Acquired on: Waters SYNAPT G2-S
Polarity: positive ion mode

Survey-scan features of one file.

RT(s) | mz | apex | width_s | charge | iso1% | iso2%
26 | 308.8712 | 1.8e3 | 25 | - | - | -
26 | 221.1534 | 1.6e3 | 19 | - | - | -
26 | 385.3073 | 1.3e3 | 16 | - | - | -
27 | 359.2436 | 2.6e3 | 27 | - | - | -
27 | 234.9485 | 2.1e3 | 65 | - | - | -
27 | 425.1518 | 2.0e3 | 52 | - | - | -
27 | 307.1918 | 1.7e3 | 11 | - | - | -
27 | 506.7785 | 1.6e3 | 26 | - | - | -
27 | 134.9967 | 1.5e3 | 22 | - | - | -
28 | 149.0600 | 2.5e3 | 30 | - | - | -
28 | 659.2868 | 2.2e3 | 37 | - | - | -
28 | 365.1467 | 1.9e3 | 7 | - | - | -
29 | 478.8139 | 2.3e3 | 9 | - | - | -
29 | 675.2599 | 2.3e3 | 37 | - | - | -
29 | 337.2354 | 1.8e3 | 89 | - | - | -
29 | 555.3693 | 1.8e3 | 56 | - | - | -
29 | 302.8549 | 1.5e3 | 10 | - | - | -
31 | 286.8963 | 2.5e3 | 80 | - | - | -
31 | 234.9267 | 2.0e3 | 13 | - | - | -
31 | 444.8379 | 1.9e3 | 29 | - | - | -
31 | 379.1604 | 1.6e3 | 24 | - | - | -
31 | 378.8578 | 1.6e3 | 8 | - | - | -
31 | 251.1633 | 1.5e3 | 10 | - | - | -
31 | 433.1914 | 1.5e3 | 12 | - | - | -
31 | 311.1262 | 1.5e3 | 11 | - | - | -
31 | 175.1314 | 1.4e3 | 10 | - | - | -
31 | 135.0235 | 1.4e3 | 12 | - | - | -
32 | 332.2927 | 1.9e3 | 19 | - | - | -
32 | 392.8813 | 1.8e3 | 8 | - | - | -
32 | 277.2141 | 1.7e3 | 61 | - | - | -
32 | 310.3108 | 1.5e3 | 14 | - | - | -
32 | 641.5892 | 1.5e3 | 26 | - | - | -
32 | 257.1488 | 1.5e3 | 15 | - | - | -
32 | 172.1530 | 1.4e3 | 10 | - | - | -
33 | 240.8885 | 3.4e3 | 13 | - | - | -
33 | 240.9267 | 1.4e3 | 26 | - | - | -
33 | 96.9378 | 1.3e3 | 6 | - | - | -
34 | 226.8955 | 1.8e3 | 10 | - | - | -
34 | 284.2944 | 1.7e3 | 31 | - | - | -
35 | 358.8554 | 2.4e3 | 50 | - | - | -
35 | 300.9467 | 1.5e3 | 11 | - | - | -
35 | 495.3098 | 1.5e3 | 10 | - | - | -
35 | 411.1878 | 1.4e3 | 16 | - | - | -
36 | 539.3882 | 2.2e3 | 13 | - | - | -
36 | 327.2236 | 1.8e3 | 27 | - | - | -
36 | 217.0685 | 1.5e3 | 16 | - | - | -
37 | 328.8911 | 2.5e3 | 12 | - | - | -
37 | 203.1433 | 1.9e3 | 10 | - | - | -
37 | 273.1587 | 1.7e3 | 21 | - | - | -
37 | 604.7918 | 1.6e3 | 14 | - | - | -
37 | 239.0097 | 1.6e3 | 14 | - | - | -
37 | 118.9460 | 1.6e3 | 41 | - | - | -
38 | 393.2987 | 2.1e3 | 11 | - | - | -
38 | 339.3453 | 2.0e3 | 47 | - | - | -
38 | 222.9275 | 1.8e3 | 16 | - | - | -
38 | 329.1759 | 1.4e3 | 8 | - | - | -
38 | 205.0682 | 1.4e3 | 23 | - | - | -
38 | 440.8686 | 1.4e3 | 10 | - | - | -
40 | 266.8833 | 2.1e3 | 11 | - | - | -
40 | 308.9088 | 1.7e3 | 17 | - | - | -
40 | 421.3381 | 1.6e3 | 20 | - | - | -
41 | 506.8166 | 1.7e3 | 6 | - | - | -
41 | 430.8539 | 1.6e3 | 10 | - | - | -
41 | 274.8973 | 1.5e3 | 16 | - | - | -
41 | 130.0325 | 1.4e3 | 6 | - | - | -
42 | 454.8494 | 3.2e3 | 39 | - | - | -
42 | 420.8277 | 1.9e3 | 20 | - | - | -
42 | 516.4157 | 1.9e3 | 11 | - | - | -
42 | 410.8710 | 1.8e3 | 17 | - | - | -
42 | 506.7807 | 1.6e3 | 13 | - | - | -
43 | 292.8993 | 1.8e3 | 19 | - | - | -
43 | 478.8153 | 1.7e3 | 10 | - | - | -
43 | 188.9485 | 1.7e3 | 80 | - | - | -
43 | 231.0483 | 1.4e3 | 9 | - | - | -
44 | 338.3416 | 7.9e3 | 62 | - | - | -
44 | 284.9344 | 2.6e3 | 47 | - | - | -
44 | 393.3123 | 1.7e3 | 13 | - | - | -
44 | 226.8963 | 1.7e3 | 12 | - | - | -
44 | 196.9205 | 1.6e3 | 33 | - | - | -
44 | 452.8467 | 1.6e3 | 14 | - | - | -
44 | 448.8243 | 1.5e3 | 10 | - | - | -
44 | 685.4339 | 1.5e3 | 15 | - | - | -
44 | 261.0210 | 1.4e3 | 25 | - | - | -
44 | 302.9333 | 1.3e3 | 9 | - | - | -
46 | 256.9055 | 2.4e3 | 65 | - | - | -
46 | 246.9219 | 1.5e3 | 11 | - | - | -
47 | 364.8250 | 1.8e3 | 40 | - | - | -
47 | 445.7964 | 1.8e3 | 26 | - | - | -
47 | 692.6180 | 1.4e3 | 33 | - | - | -
48 | 223.0637 | 1.6e3 | 24 | - | - | -
48 | 363.1963 | 1.5e3 | 6 | - | - | -
48 | 217.9832 | 1.3e3 | 13 | - | - | -
50 | 568.7836 | 1.7e3 | 26 | - | - | -
50 | 522.8378 | 1.7e3 | 12 | - | - | -
50 | 658.8100 | 1.5e3 | 21 | - | - | -
51 | 484.8274 | 2.1e3 | 23 | - | - | -
51 | 376.2973 | 2.1e3 | 66 | - | - | -
51 | 279.1593 | 1.8e3 | 41 | - | - | -
51 | 433.1915 | 1.7e3 | 51 | - | - | -
51 | 286.8853 | 1.5e3 | 7 | - | - | -
